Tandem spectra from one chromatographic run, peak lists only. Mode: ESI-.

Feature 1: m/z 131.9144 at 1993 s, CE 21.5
BEGIN PEAKS
	98.0631; 4
	99.9242; 15
	100.9319; 4
	115.9193; 100
END PEAKS

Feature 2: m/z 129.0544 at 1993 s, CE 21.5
BEGIN PEAKS
	56.8183; 44
	71.1838; 91
	71.1890; 100
	71.1925; 99
	85.0276; 65
	107.9112; 45
END PEAKS

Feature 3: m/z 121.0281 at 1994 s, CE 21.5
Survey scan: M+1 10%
BEGIN PEAKS
	72.9314; 3
	82.0885; 3
	94.0286; 4
	121.0281; 100
END PEAKS

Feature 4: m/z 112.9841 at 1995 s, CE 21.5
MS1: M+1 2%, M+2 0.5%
BEGIN PEAKS
	59.0487; 2
	68.9942; 100
	112.9842; 10
END PEAKS

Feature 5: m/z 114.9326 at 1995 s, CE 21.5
BEGIN PEAKS
	68.9942; 64
	82.9968; 3
	85.9598; 4
	87.0403; 3
	97.9298; 11
	99.9242; 26
	106.8550; 3
	114.9327; 100
END PEAKS

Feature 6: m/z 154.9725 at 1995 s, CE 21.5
BEGIN PEAKS
	58.9900; 14
	60.9855; 26
	68.9942; 21
	69.8983; 21
	101.0374; 3
	112.9842; 100
END PEAKS

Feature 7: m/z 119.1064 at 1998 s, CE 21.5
BEGIN PEAKS
	55.0061; 34
	69.0143; 37
	100.9243; 100
	101.9224; 79
END PEAKS

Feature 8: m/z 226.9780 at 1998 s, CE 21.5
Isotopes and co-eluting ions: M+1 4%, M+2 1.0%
BEGIN PEAKS
	68.9942; 7
	112.9842; 100
END PEAKS

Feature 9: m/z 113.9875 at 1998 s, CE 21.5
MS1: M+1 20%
BEGIN PEAKS
	57.0328; 4
	59.0486; 6
	68.9942; 100
	69.9976; 93
	97.9300; 3
	113.9874; 22
END PEAKS

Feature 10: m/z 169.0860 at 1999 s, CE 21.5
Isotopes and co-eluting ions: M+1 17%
BEGIN PEAKS
	125.0959; 100
	127.8448; 5
	169.0857; 45
END PEAKS

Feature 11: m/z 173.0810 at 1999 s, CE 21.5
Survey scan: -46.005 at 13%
BEGIN PEAKS
	98.1003; 7
	111.0801; 54
	112.9843; 23
	129.0905; 7
	156.8940; 6
	173.0809; 100
END PEAKS

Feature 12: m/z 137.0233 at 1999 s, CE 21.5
BEGIN PEAKS
	93.0330; 92
	93.0442; 66
	115.1042; 23
	137.0232; 100
END PEAKS

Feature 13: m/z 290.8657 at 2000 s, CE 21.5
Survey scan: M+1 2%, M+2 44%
BEGIN PEAKS
	164.8876; 9
	258.8756; 100
	258.9040; 2
	290.8656; 4
END PEAKS

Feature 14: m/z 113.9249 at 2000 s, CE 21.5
BEGIN PEAKS
	57.0329; 4
	59.0486; 6
	68.9942; 100
	69.9976; 88
	97.9293; 3
	113.9248; 25
END PEAKS

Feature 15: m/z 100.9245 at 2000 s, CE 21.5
BEGIN PEAKS
	81.0825; 3
	100.9244; 100
END PEAKS

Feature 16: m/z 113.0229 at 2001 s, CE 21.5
BEGIN PEAKS
	68.9942; 100
END PEAKS

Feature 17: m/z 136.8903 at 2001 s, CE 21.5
BEGIN PEAKS
	69.8913; 2
	72.0103; 2
	93.0331; 14
	93.0442; 9
	136.8904; 100
END PEAKS

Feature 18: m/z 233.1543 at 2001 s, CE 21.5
BEGIN PEAKS
	58.0132; 1
	68.9945; 2
	112.9841; 9
	137.0036; 2
	138.9988; 22
	157.8839; 3
	158.8830; 2
	158.8929; 3
	159.8928; 6
	188.9423; 5
	200.9393; 17
	201.9403; 19
	233.1543; 100
END PEAKS

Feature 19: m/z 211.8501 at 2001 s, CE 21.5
BEGIN PEAKS
	118.9227; 12
	176.8800; 2
	179.8583; 100
	180.8584; 39
	211.8483; 19
END PEAKS

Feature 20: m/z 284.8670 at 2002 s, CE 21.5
BEGIN PEAKS
	112.9840; 10
	158.8896; 10
	252.8769; 100
	284.8682; 2
END PEAKS

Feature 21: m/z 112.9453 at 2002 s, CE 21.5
BEGIN PEAKS
	59.0487; 2
	68.9942; 100
END PEAKS

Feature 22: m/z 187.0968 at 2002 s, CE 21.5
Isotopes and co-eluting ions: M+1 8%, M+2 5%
BEGIN PEAKS
	120.9992; 3
	125.0957; 52
	142.8967; 19
	143.8976; 19
	158.8918; 24
	159.8922; 25
	187.0969; 100
END PEAKS

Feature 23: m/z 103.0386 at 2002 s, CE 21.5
BEGIN PEAKS
	57.0331; 100
	59.0487; 18
	100.9550; 7
	103.0386; 21
END PEAKS

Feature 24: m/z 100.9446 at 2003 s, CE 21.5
BEGIN PEAKS
	95.8725; 2
	100.9446; 100
END PEAKS

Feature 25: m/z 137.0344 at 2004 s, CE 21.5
BEGIN PEAKS
	65.0013; 16
	93.0331; 100
	93.0442; 68
	117.1124; 22
	125.9814; 16
	137.0337; 37
END PEAKS

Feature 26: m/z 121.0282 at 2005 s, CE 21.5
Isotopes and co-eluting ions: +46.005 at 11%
BEGIN PEAKS
	70.8815; 7
	70.8857; 11
	121.0281; 100
END PEAKS

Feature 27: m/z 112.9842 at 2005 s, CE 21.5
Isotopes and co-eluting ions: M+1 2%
BEGIN PEAKS
	59.0487; 2
	68.9942; 100
	112.9842; 10
END PEAKS

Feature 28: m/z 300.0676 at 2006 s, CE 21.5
BEGIN PEAKS
	68.9941; 6
	112.9842; 100
	187.9410; 14
	211.9388; 9
	223.8310; 4
	231.9302; 8
	243.9295; 9
	255.9297; 25
	261.8897; 4
	263.8891; 7
END PEAKS

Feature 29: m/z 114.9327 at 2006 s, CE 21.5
BEGIN PEAKS
	68.9943; 77
	71.0124; 5
	85.9874; 4
	97.9297; 10
	99.9243; 36
	109.0088; 4
	111.0933; 4
	114.9327; 100
END PEAKS

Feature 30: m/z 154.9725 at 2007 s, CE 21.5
BEGIN PEAKS
	58.9899; 13
	60.9856; 27
	68.9943; 17
	111.0436; 2
	111.0804; 2
	112.9842; 100
END PEAKS

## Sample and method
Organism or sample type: Solanum lycopersicum
MS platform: Thermo Q Exactive Plus Orbitrap
Run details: extract: isopropanol/chloroform/methanol lipid extraction; method: C30 reversed phase, negative mode; treatment: control (no waterlogging); strain: Moneymaker; material: roots; chromatography: Reversed phase; Thermo Accucore C30 (150 x 2.1mm,2.6um)
Data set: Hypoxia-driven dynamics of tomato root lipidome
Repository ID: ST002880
